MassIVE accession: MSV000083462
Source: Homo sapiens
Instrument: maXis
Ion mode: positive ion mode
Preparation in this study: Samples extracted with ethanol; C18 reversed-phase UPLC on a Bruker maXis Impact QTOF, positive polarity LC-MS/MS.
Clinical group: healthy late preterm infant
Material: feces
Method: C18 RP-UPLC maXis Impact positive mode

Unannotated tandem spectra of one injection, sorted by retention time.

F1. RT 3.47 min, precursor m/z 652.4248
337.1116; 999
338.1145; 167
133.0885; 82
89.0617; 40
177.1160; 37
339.1165; 23
635.3998; 22

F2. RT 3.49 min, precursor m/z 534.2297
279.2162; 999
253.1996; 759
157.1035; 421
159.1203; 418
186.0613; 401
211.1505; 309
147.1196; 296
277.1999; 288
295.2112; 286
138.0251; 273
297.2289; 245
145.1035; 237
351.1677; 224
213.1682; 213
197.1351; 187
237.1691; 185
254.2023; 174
133.1023; 172

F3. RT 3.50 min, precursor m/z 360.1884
163.0786; 999
105.0354; 685
164.0814; 138
106.0383; 76

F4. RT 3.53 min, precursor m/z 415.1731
263.0852; 999
245.0749; 986
227.0641; 332
281.0980; 92
264.0891; 85
246.0768; 78
415.1728; 74
209.0525; 56
189.0472; 36
228.0648; 28
190.0649; 24
171.0368; 23
217.0905; 21
265.0905; 20
205.0902; 20

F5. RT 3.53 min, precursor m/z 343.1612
163.0789; 999
105.0352; 994
164.0811; 178
245.0695; 66
227.0640; 49
106.0396; 48
263.0830; 38
341.1669; 28

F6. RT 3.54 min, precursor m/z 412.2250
263.0869; 999
245.0729; 933
159.1202; 551
412.2258; 544
314.2542; 514
279.2168; 407
145.1043; 387
227.0641; 344
253.1995; 279
157.1035; 260
147.1207; 253
86.0615; 246
296.2450; 216
255.2154; 211
133.1032; 189
223.1534; 187
267.2148; 175
199.1527; 170

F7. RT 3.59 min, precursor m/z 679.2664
365.1437; 999
337.1124; 494
366.1476; 207
338.1136; 88
660.2648; 48
499.1933; 33
642.2479; 30
297.2277; 27
367.1518; 22

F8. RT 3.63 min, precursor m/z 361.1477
163.0774; 999
105.0360; 992
273.1285; 600
283.1127; 293
255.1170; 245
301.1247; 240
164.0820; 216
199.1287; 131
200.0988; 124
271.1107; 107
284.1164; 92
227.1223; 88
213.1072; 82
274.1353; 75
185.1089; 73
256.1230; 67
228.0942; 55
106.0373; 53

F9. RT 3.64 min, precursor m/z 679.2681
365.1430; 999
337.1115; 536
366.1468; 269
338.1162; 105
367.1572; 28
281.2315; 23
339.1165; 21

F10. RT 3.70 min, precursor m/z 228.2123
105.0360; 999
149.0629; 886
215.0273; 459
197.0164; 332
179.0051; 176
95.0513; 87
106.0399; 68
160.9937; 59
150.0664; 49
77.0405; 44
117.0033; 30
163.0318; 29

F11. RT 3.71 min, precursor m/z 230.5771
105.0360; 999
215.0273; 895
197.0165; 580
149.0631; 451
179.0056; 330
160.9942; 161
106.0396; 116
95.0514; 94
77.0408; 85
216.0313; 69
150.0663; 62
163.0308; 56
181.0423; 46
198.0193; 42
119.0050; 36
145.0206; 30
117.0037; 29
180.0083; 28

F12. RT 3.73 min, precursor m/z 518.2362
281.2328; 999
157.1046; 259
282.2361; 245
145.1045; 230
133.1040; 206
159.1202; 205
379.2035; 176
149.1359; 140
213.1687; 137
255.2162; 137
147.1198; 135
185.1368; 120
500.2253; 109
313.2061; 100
171.1210; 94
297.2279; 93
199.1531; 91
173.1364; 84

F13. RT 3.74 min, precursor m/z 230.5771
105.0366; 999
215.0279; 694
149.0625; 476
197.0160; 459
179.0054; 272
95.0522; 144
106.0380; 103
160.9949; 86
163.0308; 84
77.0418; 54
150.0663; 52
117.0041; 49
216.0334; 49
198.0184; 38
119.0042; 29
161.9966; 26
137.0162; 24
219.0249; 23

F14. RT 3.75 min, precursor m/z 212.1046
105.0361; 999
149.0630; 459
95.0514; 108
106.0392; 94
77.0414; 60
150.0665; 59

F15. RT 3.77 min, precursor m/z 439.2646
233.0841; 999
89.0617; 178
133.0881; 101
234.0841; 71
149.0619; 51
105.0369; 46
334.1057; 38
177.1169; 36
144.0793; 29
215.0265; 27
299.2076; 27
102.0647; 24

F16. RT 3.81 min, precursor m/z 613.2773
613.2757; 999
488.2567; 263
222.0652; 149
595.2617; 148
611.3622; 116
138.0584; 112
443.2206; 102
126.0242; 98
577.2501; 79
157.1059; 77
204.0913; 75
489.2531; 72
470.2437; 68
588.2509; 67
295.2200; 64
297.2294; 64
210.0626; 64
337.1179; 64

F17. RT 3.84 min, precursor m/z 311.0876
156.0801; 999
156.0147; 397
108.0467; 324
311.0878; 230
92.0515; 166
245.1086; 111
154.0644; 95
218.0283; 90
155.0719; 84
149.0625; 83
173.0617; 69
157.0824; 64
230.0838; 46
105.0356; 35
127.0528; 34
141.0569; 33
110.0622; 26
157.0172; 26

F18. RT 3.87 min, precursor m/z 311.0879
156.0800; 999
108.0466; 391
156.0147; 384
92.0516; 222
311.0877; 160
245.1086; 109
154.0644; 105
173.0618; 81
155.0721; 81
218.0276; 75
157.0829; 69
230.0845; 40
141.0560; 38
127.0529; 36
110.0621; 32
125.0605; 27
157.0175; 26
109.0492; 24

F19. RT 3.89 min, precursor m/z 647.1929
337.1126; 999
333.0704; 665
334.0719; 170
338.1157; 166
149.0634; 71
335.0678; 67
335.1903; 31

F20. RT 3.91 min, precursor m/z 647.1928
337.1119; 999
333.0706; 203
338.1145; 101
149.0633; 82
334.0726; 54
335.1894; 27

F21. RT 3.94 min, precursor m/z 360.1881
163.0791; 999
105.0351; 575
164.0809; 130
106.0400; 110
245.0594; 47
165.0928; 41
157.1081; 39
109.1048; 39

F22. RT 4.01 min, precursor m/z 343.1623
105.0356; 999
163.0792; 985
164.0831; 135
106.0396; 92
137.0988; 32
149.0650; 32
109.0716; 29

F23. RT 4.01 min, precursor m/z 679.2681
365.1446; 999
337.1120; 554
366.1481; 250
338.1170; 91
367.1506; 29
337.0612; 21

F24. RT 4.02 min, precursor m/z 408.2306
253.2015; 999
271.2121; 558
157.1054; 286
197.1358; 278
392.2333; 241
145.1053; 237
254.2067; 224
159.1196; 218
199.1538; 199
171.1207; 161
107.0918; 124
131.0890; 107
173.1369; 96
269.1968; 87
133.1034; 79
95.0880; 78
160.1268; 74
241.2016; 74

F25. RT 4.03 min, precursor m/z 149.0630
105.0372; 999
95.0513; 375
77.0407; 214
149.0638; 149
106.0453; 68
96.0544; 30

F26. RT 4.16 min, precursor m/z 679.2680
365.1449; 999
337.1117; 457
366.1473; 195
338.1150; 93

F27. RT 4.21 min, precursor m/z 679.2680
365.1450; 999
337.1125; 450
366.1476; 209
338.1143; 99
367.1492; 26

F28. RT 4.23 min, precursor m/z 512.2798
126.0246; 999
462.2793; 586
337.2604; 550
355.2724; 486
480.2900; 400
319.2494; 217
159.1203; 217
161.1369; 178
208.0690; 154
199.1531; 152
147.1198; 114
173.1363; 95
333.2299; 92
209.1368; 85
185.1375; 84
213.1681; 81
227.1484; 71
145.1042; 62

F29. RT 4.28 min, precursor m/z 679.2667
365.1450; 999
337.1132; 480
366.1480; 214
338.1158; 78
339.1173; 21

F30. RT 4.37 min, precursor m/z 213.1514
105.0373; 999
149.0640; 518
106.0393; 235
95.0494; 125
150.0672; 102
77.0424; 55

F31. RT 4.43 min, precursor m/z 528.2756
309.2653; 999
355.2719; 722
430.3036; 471
337.2602; 466
310.2693; 268
356.2732; 221
319.2505; 203
215.1874; 181
431.3107; 149
147.1210; 140
201.1695; 134
245.1591; 133
412.2944; 124
462.2773; 122
145.1050; 113
338.2668; 102
135.1208; 95
213.1656; 87

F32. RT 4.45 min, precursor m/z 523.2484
425.2778; 999
523.2476; 317
426.2819; 262
443.2892; 234
444.2929; 110
169.0531; 42
127.0425; 31
427.2875; 30
159.1199; 27
253.2000; 27
425.2004; 26
170.0623; 25
309.2636; 22
135.1197; 22

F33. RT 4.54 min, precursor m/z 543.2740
255.2166; 999
159.1209; 253
256.2189; 226
145.1038; 218
133.1034; 182
147.1203; 119
161.1376; 82
199.1526; 80
146.1071; 78
391.2702; 74
337.1140; 67
135.1197; 64
253.1993; 64
409.2847; 62
131.0879; 61
119.0877; 60
427.2905; 58
173.1350; 54

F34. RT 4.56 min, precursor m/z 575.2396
337.1132; 999
261.1162; 454
338.1157; 219
262.1197; 88
365.1443; 28
339.1181; 28

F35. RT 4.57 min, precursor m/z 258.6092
105.0365; 999
163.0786; 407
215.0253; 128
197.0165; 114
106.0390; 105
164.0828; 65
179.0060; 40
160.9976; 32
159.1212; 31

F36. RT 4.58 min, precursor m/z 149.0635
105.0371; 999
95.0519; 321
149.0634; 181
77.0407; 180
106.0402; 126
96.0581; 33

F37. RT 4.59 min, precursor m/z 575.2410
337.1136; 999
261.1168; 407
338.1169; 182
262.1188; 56
365.1465; 23
339.1207; 23

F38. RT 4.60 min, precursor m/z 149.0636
105.0380; 999
95.0517; 241
77.0415; 165
149.0634; 162
106.0381; 55

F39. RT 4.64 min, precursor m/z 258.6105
105.0363; 999
215.0286; 686
163.0804; 445
197.0180; 375
179.0077; 232
160.9950; 116
106.0389; 88
164.0833; 57
191.0617; 51
216.0343; 50
198.0217; 39
207.0594; 38
77.0415; 33
180.0106; 32
133.0213; 31
219.0249; 30
131.0063; 29
178.9823; 26

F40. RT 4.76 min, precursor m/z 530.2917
414.3124; 999
339.2782; 404
415.3153; 276
321.2658; 221
340.2812; 104
158.0857; 90
215.1857; 85
135.1207; 72
229.1683; 67
201.1682; 65
147.1206; 64
322.2708; 59
161.1364; 56
177.1329; 56
227.1866; 56
159.1228; 52
175.1525; 52
320.2285; 48

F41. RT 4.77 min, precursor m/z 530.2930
414.3117; 999
339.2788; 456
415.3153; 271
321.2679; 224
340.2807; 114
158.0868; 110
211.1549; 99
215.1860; 92
161.1370; 89
159.1215; 87
322.2708; 87
147.1200; 82
201.1679; 75
133.1044; 75
243.1801; 71
229.1650; 67
175.1518; 66
245.1955; 65

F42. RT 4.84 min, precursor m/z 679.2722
365.1463; 999
337.1143; 484
366.1468; 211
338.1185; 109
367.1547; 24
538.2788; 23
677.4244; 20

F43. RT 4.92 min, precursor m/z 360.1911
163.0797; 999
105.0364; 688
106.0399; 116
164.0803; 97
358.2979; 65
95.0521; 45

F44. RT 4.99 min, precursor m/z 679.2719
365.1474; 999
337.1133; 512
366.1508; 224
338.1184; 123
367.1273; 43
571.2804; 25
393.0663; 22

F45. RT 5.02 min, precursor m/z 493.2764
395.3062; 999
133.1046; 501
396.3076; 475
253.2022; 452
157.1045; 394
145.1050; 379
211.1534; 370
159.1204; 355
227.1850; 314
183.1226; 280
147.1227; 246
197.1364; 233
131.0877; 205
351.1736; 202
185.1349; 194
135.1209; 193
171.1187; 190
199.1542; 181

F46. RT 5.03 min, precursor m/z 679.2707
365.1461; 999
337.1137; 445
366.1503; 218
338.1177; 128
367.1519; 36
395.3043; 31
676.4206; 30
571.2673; 24

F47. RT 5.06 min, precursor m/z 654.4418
337.1144; 999
204.0922; 381
338.1171; 292
126.0579; 187
138.0586; 135
186.0806; 95
168.0698; 59
397.3231; 45
144.0691; 43
205.0952; 36
339.1202; 35

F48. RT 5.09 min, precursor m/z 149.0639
105.0390; 999
95.0522; 285
77.0419; 260
149.0640; 212
106.0471; 75
78.0450; 49
122.0209; 47
96.0554; 40

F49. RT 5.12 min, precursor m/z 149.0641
105.0383; 999
95.0515; 367
77.0409; 298
149.0651; 249
106.0505; 56
106.0411; 51
96.0544; 34

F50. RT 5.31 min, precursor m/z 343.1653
105.0365; 999
163.0809; 955
106.0393; 117
164.0834; 78
240.2390; 36
91.0576; 34
149.0625; 30

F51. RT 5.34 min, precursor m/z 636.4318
204.0925; 999
126.0582; 612
186.0811; 318
138.0587; 304
168.0706; 229
397.3228; 157
205.0948; 100
144.0691; 72
159.1215; 65
613.3258; 64
84.0470; 48
595.3209; 46
337.1131; 44
127.0608; 40
398.3230; 38
151.1149; 34
145.1060; 31
139.0635; 30

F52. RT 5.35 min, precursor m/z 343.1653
105.0363; 999
163.0800; 985
164.0836; 121
106.0385; 47
97.0698; 46
147.0153; 38

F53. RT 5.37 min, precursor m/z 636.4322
204.0933; 999
126.0588; 431
138.0583; 241
186.0805; 197
168.0709; 183
144.0697; 92
613.3257; 80
205.0982; 65
397.3217; 43
159.1210; 36
399.3348; 35
569.2587; 34
595.3187; 31
169.0746; 30
395.3039; 30
614.3235; 28
337.1175; 28
222.1050; 25

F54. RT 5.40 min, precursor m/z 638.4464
204.0927; 999
126.0584; 621
138.0589; 287
186.0812; 228
168.0700; 203
205.0981; 123
399.3385; 94
127.0620; 74
144.0697; 73
139.0608; 44
595.3181; 35
400.3415; 34
613.3343; 30
169.0738; 28
397.3228; 27
147.1212; 26
204.0495; 26
84.0485; 26

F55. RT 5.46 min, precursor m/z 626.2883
623.0532; 999
624.0569; 177
204.0921; 155
126.0579; 119
603.2711; 103
541.0397; 85
337.1114; 69
246.9836; 59
622.0458; 51
138.0589; 49
186.0802; 45
311.1559; 39
585.2560; 39
145.1052; 37
623.3948; 37
583.2855; 35
478.0008; 32
560.0469; 31

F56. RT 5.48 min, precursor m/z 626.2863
623.0517; 999
204.0930; 301
624.0529; 260
126.0579; 205
246.9872; 102
603.2750; 83
168.0692; 76
138.0595; 73
205.0957; 68
541.0267; 66
540.0257; 62
559.0327; 54
585.2582; 50
622.0538; 50
479.0074; 47
337.1103; 44
573.2809; 42
228.9755; 40

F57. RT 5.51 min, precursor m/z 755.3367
755.3344; 999
695.3066; 464
253.1667; 297
696.3239; 170
635.2917; 163
575.2668; 102
313.1927; 80
254.1678; 69
636.2949; 69
314.1915; 55
515.2533; 47

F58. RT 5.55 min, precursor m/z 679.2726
365.1476; 999
337.1147; 537
366.1513; 200
338.1200; 95
367.1523; 36
246.9877; 22
589.2825; 21

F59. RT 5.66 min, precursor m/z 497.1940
497.1940; 999
233.0870; 317
381.1075; 224
234.0862; 46
149.1384; 33
133.1041; 30
382.1087; 30
246.9901; 28
253.2072; 27
149.0615; 24
261.1201; 22
337.1136; 22
305.1144; 21

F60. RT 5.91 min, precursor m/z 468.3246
184.0793; 999
104.1108; 270
468.3267; 136
125.0035; 95
285.2526; 77
185.0824; 63
86.0996; 47
450.3150; 34
258.1186; 24
